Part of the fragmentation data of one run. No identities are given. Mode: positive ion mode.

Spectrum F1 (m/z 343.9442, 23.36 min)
{(89.0556, 44);(136.0627, 100);(153.9082, 36);(155.0683, 29);(155.0886, 8);(170.9258, 55);(176.0553, 28);(177.1931, 5);(178.0700, 82);(178.1245, 5);(198.8237, 12);(202.8379, 53);(242.0607, 3);(243.7962, 5);(243.9171, 26);(243.9521, 4);(252.0794, 31);(286.7887, 40);(309.2894, 41)}

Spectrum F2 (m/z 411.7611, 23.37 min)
{(121.0482, 10);(191.8561, 55);(288.1925, 18);(289.7833, 4);(289.9437, 34);(303.1163, 8);(303.1983, 22);(323.3897, 30);(333.9136, 100);(333.9692, 10);(355.7038, 10);(369.6832, 14);(370.0594, 12);(393.2180, 28);(394.8130, 10);(403.2646, 8);(404.8443, 4)}

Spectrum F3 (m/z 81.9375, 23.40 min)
{(60.0295, 35);(76.4857, 100);(76.5207, 11);(81.9359, 48)}

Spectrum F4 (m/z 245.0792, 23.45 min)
{(63.0847, 21);(66.0265, 7);(72.9358, 56);(93.9726, 17);(97.9299, 28);(114.9071, 15);(124.9285, 22);(129.0471, 6);(133.9240, 40);(136.0594, 97);(136.1024, 7);(162.8891, 100);(162.9403, 6);(164.9020, 82);(164.9376, 4);(164.9583, 3);(171.8702, 7);(202.9307, 56);(203.8436, 31);(209.0325, 9)}

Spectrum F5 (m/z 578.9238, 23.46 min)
{(97.0270, 25);(113.0204, 100);(113.0685, 8);(231.1747, 17);(245.8982, 20);(280.0403, 8);(299.0939, 50);(348.9497, 12);(362.3343, 16);(368.7445, 16);(442.3929, 32);(470.1371, 42);(472.5555, 7);(486.1964, 92);(486.2815, 4);(486.9952, 18);(501.7198, 26);(512.7028, 82);(512.9616, 28);(527.1534, 15);(527.9525, 5);(541.6251, 32);(541.6724, 6);(542.6390, 72);(548.6511, 54);(552.1416, 26);(558.1417, 7)}

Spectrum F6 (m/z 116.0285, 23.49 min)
{(60.9848, 42);(70.9421, 76);(70.9564, 100);(70.9888, 7);(71.0047, 3);(72.9365, 80);(72.9855, 95);(73.0709, 16);(75.0006, 84);(75.0357, 3);(80.9751, 36);(90.9039, 23);(90.9251, 3)}

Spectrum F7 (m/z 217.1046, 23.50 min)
{(111.8677, 52);(111.8899, 42);(111.9325, 2);(113.8673, 40);(113.8873, 11);(114.9712, 29);(123.0694, 10);(127.0755, 63);(127.1228, 4);(128.8703, 85);(129.8782, 39);(132.9037, 31);(132.9630, 3);(134.9254, 29);(135.9424, 10);(136.9318, 100);(136.9788, 13);(157.1218, 27);(173.0816, 11);(174.1040, 37);(174.1457, 3);(198.9276, 23);(215.0233, 2)}

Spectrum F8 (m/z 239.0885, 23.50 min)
{(86.9527, 38);(93.9707, 5);(96.9356, 52);(96.9756, 3);(97.0284, 100);(135.0549, 60);(135.1018, 4);(151.9200, 30);(156.8912, 10);(163.0336, 11);(172.8580, 29);(173.0123, 4);(212.8657, 11);(218.0646, 21)}

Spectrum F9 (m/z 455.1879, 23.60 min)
{(148.0599, 90);(148.0850, 15);(178.0706, 91);(178.1291, 4);(247.1641, 17);(294.8473, 55);(294.8979, 4);(294.9218, 5);(350.7148, 14);(351.0299, 20);(351.3083, 17);(356.2747, 35);(364.8119, 100);(364.8892, 8);(364.9225, 5);(373.7211, 14);(376.4567, 17);(379.7415, 97);(379.7967, 9);(399.3275, 51);(399.4158, 9);(409.7004, 36);(436.7643, 25)}

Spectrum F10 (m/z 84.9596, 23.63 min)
{(77.9451, 100);(77.9689, 14);(78.0119, 4);(78.9427, 89);(80.1030, 12)}

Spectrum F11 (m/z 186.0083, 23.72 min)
{(73.9433, 4);(86.9456, 3);(86.9772, 3);(87.9752, 4);(96.9603, 100);(97.9637, 5);(100.9570, 17);(103.9533, 3);(112.9746, 10);(113.9625, 5);(117.9328, 3);(147.9039, 3)}

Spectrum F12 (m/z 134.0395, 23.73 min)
{(60.9900, 12);(64.9272, 78);(64.9621, 4);(67.0294, 26);(74.9994, 47);(80.9409, 27);(80.9643, 3);(92.0244, 20);(92.8979, 39);(92.9249, 3);(93.1194, 3);(118.9170, 9);(119.0331, 100);(119.0802, 6)}

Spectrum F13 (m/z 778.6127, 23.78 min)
{(148.0575, 4);(281.9473, 8);(369.4424, 15);(372.9884, 21);(685.0132, 55);(697.5260, 10);(702.3843, 24);(715.5463, 43);(722.5629, 54);(722.6035, 14);(729.5403, 100);(729.6506, 6);(737.5184, 8);(762.5283, 7);(771.2267, 12)}

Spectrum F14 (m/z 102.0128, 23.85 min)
{(60.9863, 100);(61.0196, 3);(62.9819, 18);(71.9518, 5);(72.9358, 6);(74.9349, 5);(79.0533, 12);(91.9384, 12)}

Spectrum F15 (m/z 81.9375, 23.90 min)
{(71.2424, 6);(72.9349, 10);(81.9387, 100)}

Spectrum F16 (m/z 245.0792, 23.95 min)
{(66.0742, 26);(97.9270, 21);(113.9073, 73);(165.8858, 100);(165.9032, 36);(173.9797, 28);(178.9682, 80);(180.8665, 43);(229.8707, 48)}

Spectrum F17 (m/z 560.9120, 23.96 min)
{(136.0591, 33);(162.0736, 100);(166.1127, 19);(328.0573, 62);(334.7726, 71);(350.1156, 15);(392.6518, 84);(392.7007, 6);(392.7296, 5);(439.7630, 38);(484.7538, 18);(488.8973, 40);(502.6819, 6);(502.7365, 4);(509.6580, 45);(515.7003, 70);(516.3710, 44);(516.4725, 4);(538.0809, 21)}

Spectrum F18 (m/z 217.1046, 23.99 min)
{(67.8911, 5);(84.9582, 63);(111.0434, 54);(111.0804, 3);(111.0969, 2);(111.8660, 19);(112.9540, 63);(112.9949, 3);(113.8673, 27);(117.9332, 32);(117.9817, 2);(118.9209, 24);(127.8600, 100);(127.9091, 3);(136.9334, 38);(180.9167, 14);(200.9198, 46);(200.9637, 3)}

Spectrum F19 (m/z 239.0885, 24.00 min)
{(84.9594, 44);(84.9728, 18);(84.9869, 5);(93.9717, 43);(94.0112, 3);(96.9353, 39);(135.8714, 47);(135.8968, 6);(151.9178, 41);(152.0387, 3);(155.9776, 12);(172.8625, 57);(181.8357, 82);(181.8704, 7);(190.8727, 100);(190.9444, 9);(198.9289, 27);(203.9836, 6);(204.0258, 2)}

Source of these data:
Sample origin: Homo sapiens
Mass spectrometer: 6540 Q-TOF LC/MS
Sample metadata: time: 16 h; treatment: anti-CD3/CD28 antibodies; material: MAIT cells (CD161+ TCR Va7.2+), intracellular extract
Dataset: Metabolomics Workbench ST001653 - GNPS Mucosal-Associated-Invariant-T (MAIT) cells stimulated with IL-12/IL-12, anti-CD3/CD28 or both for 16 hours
